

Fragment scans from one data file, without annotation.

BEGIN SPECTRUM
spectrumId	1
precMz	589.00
89.0000, 1790
103.0000, 5610
117.0000, 3679
129.0000, 4209
131.0000, 1050
133.0000, 2150
157.0000, 930
160.0000, 1970
169.0000, 2849
189.0000, 1250
191.0000, 2030
204.0000, 10000
205.0000, 3921
206.0000, 1170
217.0000, 6348
218.0000, 1490
243.0000, 1479
271.0000, 1591
319.0000, 1750
361.0000, 9692
362.0000, 3279
363.0000, 1630
END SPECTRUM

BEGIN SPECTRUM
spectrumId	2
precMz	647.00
70.0000, 790
72.0000, 830
76.0000, 1010
77.0000, 680
84.0000, 2820
85.0000, 570
86.0000, 470
89.0000, 7070
91.0000, 630
98.0000, 1340
99.0000, 570
100.0000, 10000
101.0000, 990
102.0000, 620
103.0000, 550
112.0000, 1270
132.0000, 4360
186.0000, 970
202.0000, 560
218.0000, 8701
219.0000, 1250
220.0000, 730
END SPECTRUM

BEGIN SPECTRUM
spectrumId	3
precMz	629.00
89.0000, 3860
103.0000, 780
106.0000, 1170
133.0000, 2881
134.0000, 10000
135.0000, 1170
152.0000, 780
163.0000, 1500
164.0000, 780
180.0000, 1130
208.0000, 6748
209.0000, 1250
224.0000, 7808
225.0000, 1340
268.0000, 1100
296.0000, 7261
297.0000, 1870
298.0000, 990
386.0000, 2749
387.0000, 1110
402.0000, 1591
417.0000, 1180
END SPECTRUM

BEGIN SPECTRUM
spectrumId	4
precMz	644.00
76.0000, 880
77.0000, 1180
84.0000, 800
89.0000, 4800
91.0000, 1250
119.0000, 750
120.0000, 850
131.0000, 840
145.0000, 1830
191.0000, 1320
192.0000, 880
204.0000, 1160
205.0000, 1331
219.0000, 5752
220.0000, 1350
221.0000, 1960
293.0000, 3711
294.0000, 1530
309.0000, 10000
310.0000, 2930
311.0000, 1190
325.0000, 830
END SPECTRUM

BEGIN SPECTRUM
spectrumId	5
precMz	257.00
76.0000, 400
77.0000, 1630
78.0000, 1040
89.0000, 4221
91.0000, 10000
92.0000, 1740
103.0000, 600
104.0000, 840
116.0000, 2581
117.0000, 7622
118.0000, 2661
END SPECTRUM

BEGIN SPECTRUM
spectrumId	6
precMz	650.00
70.0000, 670
72.0000, 710
77.0000, 1120
84.0000, 5278
85.0000, 640
89.0000, 3369
91.0000, 1060
95.0000, 650
133.0000, 1000
135.0000, 730
151.0000, 1090
179.0000, 1160
193.0000, 3301
194.0000, 740
204.0000, 610
209.0000, 2010
267.0000, 10000
268.0000, 2480
269.0000, 1000
278.0000, 660
366.0000, 670
410.0000, 840
END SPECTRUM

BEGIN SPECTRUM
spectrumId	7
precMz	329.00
71.0000, 640
72.0000, 1479
76.0000, 530
77.0000, 860
85.0000, 510
97.0000, 490
99.0000, 3960
101.0000, 490
103.0000, 470
113.0000, 920
115.0000, 980
131.0000, 1080
133.0000, 2661
141.0000, 900
143.0000, 920
156.0000, 780
157.0000, 4800
158.0000, 710
163.0000, 720
231.0000, 10000
232.0000, 2150
233.0000, 970
END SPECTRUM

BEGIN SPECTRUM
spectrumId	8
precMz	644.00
77.0000, 1780
79.0000, 1550
89.0000, 1930
119.0000, 2380
131.0000, 1710
133.0000, 4031
135.0000, 1300
145.0000, 1429
178.0000, 1910
191.0000, 1860
205.0000, 3291
211.0000, 5459
219.0000, 10000
220.0000, 3511
221.0000, 1429
243.0000, 5142
250.0000, 1620
251.0000, 6729
252.0000, 1310
299.0000, 1510
315.0000, 1450
461.0000, 1851
END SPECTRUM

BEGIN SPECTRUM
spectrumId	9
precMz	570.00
72.0000, 1170
81.0000, 4951
99.0000, 1570
100.0000, 1570
101.0000, 1460
103.0000, 10000
104.0000, 1090
113.0000, 740
117.0000, 1920
129.0000, 1630
133.0000, 1150
142.0000, 950
145.0000, 1130
155.0000, 2100
169.0000, 6631
170.0000, 3521
171.0000, 1940
185.0000, 3411
198.0000, 910
217.0000, 1440
243.0000, 980
257.0000, 760
END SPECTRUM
